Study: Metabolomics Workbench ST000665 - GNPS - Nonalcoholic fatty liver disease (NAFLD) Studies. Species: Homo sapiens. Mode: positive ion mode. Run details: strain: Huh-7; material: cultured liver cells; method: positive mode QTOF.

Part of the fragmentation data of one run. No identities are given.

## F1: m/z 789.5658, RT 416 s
184.0738 100
185.0770 42
186.0780 30
187.0810 4
787.0793 6

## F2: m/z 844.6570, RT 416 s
184.0736 14
786.6004 100
844.6514 14

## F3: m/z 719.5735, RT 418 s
577.5196 11
578.5212 100

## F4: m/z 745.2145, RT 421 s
603.5335 54
604.5359 100

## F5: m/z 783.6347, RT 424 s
184.0729 19
341.3045 6
627.5313 11
628.5374 5
641.5513 7
642.5541 100
724.4932 4

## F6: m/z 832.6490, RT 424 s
184.0734 18
604.5371 4
649.5176 4
773.5124 4
774.6008 100
832.6482 16

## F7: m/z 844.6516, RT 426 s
184.0735 14
659.5945 3
703.5657 16
786.5996 100

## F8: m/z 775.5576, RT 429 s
125.0004 7
184.0734 100
185.0762 38
773.1166 12

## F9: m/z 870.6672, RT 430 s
184.0729 12
812.6143 100
870.6603 21

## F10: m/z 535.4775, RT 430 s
252.2689 9
253.2728 9
264.2690 95
265.2722 100
282.2807 13
283.2829 15
505.5154 6
517.5169 22

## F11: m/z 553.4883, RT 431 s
252.2696 9
253.2733 9
264.2696 85
265.2731 84
282.2803 14
283.2835 15
505.5189 7
517.5182 25
534.5251 3
535.5273 100

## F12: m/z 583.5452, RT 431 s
237.2215 4
283.2276 6
284.2304 7
285.2429 12
286.2462 11
310.2459 5
311.2593 77
312.2626 87
313.2742 10
314.2780 12
337.2732 4
338.2778 5
339.2909 18
340.2938 26
548.4752 100
566.4869 8

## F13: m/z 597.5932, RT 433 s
59.0619 14
60.0659 2
149.1296 1
264.2669 8
281.2939 2
282.2776 3
283.2729 1
283.2880 1
299.2582 5
300.2632 4
311.2577 4
312.2629 5
313.2704 1
325.2696 2
326.2685 1
326.2874 2
327.2955 1
329.3044 1
337.2744 5
338.2784 6
339.2957 1
340.2974 1
516.5222 1
534.5229 13
537.5337 6
538.5331 2
538.5568 1
539.5470 7
552.5369 6
559.5280 1
561.4917 1
562.4903 22
580.4906 1
580.5127 3
595.6868 1
597.5923 100

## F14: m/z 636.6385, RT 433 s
254.2464 3
281.2955 7
282.2793 16
299.3070 9
310.3093 4
327.3381 3
537.5353 100
636.6384 47

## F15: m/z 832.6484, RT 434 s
184.0739 16
691.5648 3
774.6024 100

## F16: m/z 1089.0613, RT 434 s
534.5236 27
537.5353 100
552.5352 9
1089.0627 33

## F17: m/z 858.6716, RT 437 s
184.0741 15
675.5327 3
799.5281 3
800.6170 100
858.6666 21

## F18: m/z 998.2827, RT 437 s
184.0745 3
207.0325 2
223.0653 1
281.0533 6
285.0116 1
297.0894 2
341.0231 7
355.0724 20
359.0310 1
371.1033 24
415.0449 1
429.0872 13
445.1197 14
503.1070 8
519.1371 1
519.1571 1
741.2101 1
762.6010 5
801.5981 1
803.6133 1
804.6378 1
812.6238 2
963.2460 13
981.5485 1
981.6104 1
981.7165 1
998.2869 100

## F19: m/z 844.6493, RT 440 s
184.0732 17
659.5984 13
682.6281 6
784.5828 10
786.5951 100

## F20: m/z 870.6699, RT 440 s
184.0736 12
812.6140 100
870.6680 14

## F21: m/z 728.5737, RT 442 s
184.0721 4
292.2985 4
311.2546 5
337.2751 12
339.2895 100
364.2584 4
365.3045 14
390.2763 47
392.2964 8
462.3009 8
565.5125 3
587.5387 47
710.5584 6
726.2169 6

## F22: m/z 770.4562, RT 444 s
271.2423 4
332.2944 5
341.3033 21
363.2888 3
627.5336 4
629.5450 100
630.6036 5
630.9788 4
631.1922 8
631.3873 5
631.5744 5

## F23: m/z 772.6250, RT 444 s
341.3050 7
342.3088 9
343.3124 5
629.5498 15
630.5531 23
631.5540 100

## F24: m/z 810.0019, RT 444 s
184.0737 41
185.0749 4
627.5333 7
668.5698 4
751.5319 5
788.6137 100
789.6149 75
790.6169 16

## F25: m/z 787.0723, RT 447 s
125.0007 4
184.0736 100
185.0761 9
787.0670 4

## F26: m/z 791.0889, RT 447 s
125.0001 4
184.0739 100
185.0768 31
186.0782 13

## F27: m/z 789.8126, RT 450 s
86.0973 4
124.9998 10
184.0724 100
184.8508 4
184.9624 6
185.0749 38
524.3697 3
525.3725 5
606.5517 3
787.0893 20

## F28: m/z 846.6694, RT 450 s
184.0729 13
705.5788 6
788.6139 100
846.6656 15

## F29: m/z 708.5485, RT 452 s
107.0864 1
119.0871 2
121.1031 2
131.0831 1
135.1191 1
159.1150 2
171.1178 2
173.1320 2
184.0742 4
185.0791 2
185.1254 1
187.1467 1
201.1691 1
205.1961 3
211.1480 1
227.1772 2
271.2433 6
283.2425 1
287.2379 2
289.2540 2
293.2330 3
311.2340 5
339.2929 6
361.2733 1
363.2909 35
385.2745 27
387.2942 2
575.5056 2
593.5591 1
599.4811 1
673.5236 7
690.4321 1
691.5283 16
708.5549 100

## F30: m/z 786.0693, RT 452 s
184.0737 100
643.5656 4
644.5685 53
645.5729 17

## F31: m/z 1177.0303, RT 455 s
311.2583 37
313.2741 27
339.2899 37
549.4880 31
567.4990 7
575.5018 60
584.5240 50
593.5134 26
610.5378 100
1177.0305 14

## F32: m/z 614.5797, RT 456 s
311.2562 7
312.2609 14
313.2662 29
314.2680 22
315.2722 9
339.2882 7
340.2923 16
341.2950 24
342.2966 25
343.3002 12
577.5120 11
578.5112 6
579.5138 100
597.5218 12

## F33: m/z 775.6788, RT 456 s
184.0732 100
185.0763 20
186.0767 5
632.5662 19
633.5707 17
634.5743 86

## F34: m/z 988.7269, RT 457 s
262.2525 3
264.2717 5
616.6067 6
628.6042 32
646.6082 90
664.6118 5
664.6343 4
808.6600 7
970.7076 100
988.7303 76

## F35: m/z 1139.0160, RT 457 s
285.2415 8
299.2578 14
311.2589 16
313.2737 69
327.2886 4
537.4868 53
549.4836 71
555.4973 8
567.5015 13
572.5225 54
584.5216 100
1139.0049 18

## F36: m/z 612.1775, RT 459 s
311.2587 39
312.2622 53
313.2677 27
314.2772 13
315.2795 5
337.2744 5
338.2772 9
339.2895 61
340.2933 92
341.2964 39
575.5016 4
576.5060 72
577.5090 100
594.5154 7
595.5203 9
612.1815 5

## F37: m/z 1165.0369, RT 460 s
299.2577 7
311.2585 16
313.2735 15
339.2894 38
537.4862 20
549.4865 4
555.4966 4
563.5023 5
572.5219 21
575.5021 43
584.5215 5
593.5109 10
598.5388 10
610.5394 100
1165.0289 14

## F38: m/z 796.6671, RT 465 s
184.0730 40
250.2542 7
369.3383 4
598.5940 5
616.6010 21
655.5644 100
778.6546 45

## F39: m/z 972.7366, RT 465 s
262.2507 3
264.2697 11
612.6080 14
630.6152 92
648.6218 10
657.5762 9
778.6434 3
792.6491 3
912.5831 3
954.7198 100
972.7313 93

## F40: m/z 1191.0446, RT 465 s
299.2562 7
311.2571 11
313.2733 27
325.2729 4
327.2895 4
337.2745 6
339.2891 26
563.5034 30
575.5030 42
581.5090 8
593.5109 8
598.5402 59
610.5397 100
636.5530 4
1191.0474 21
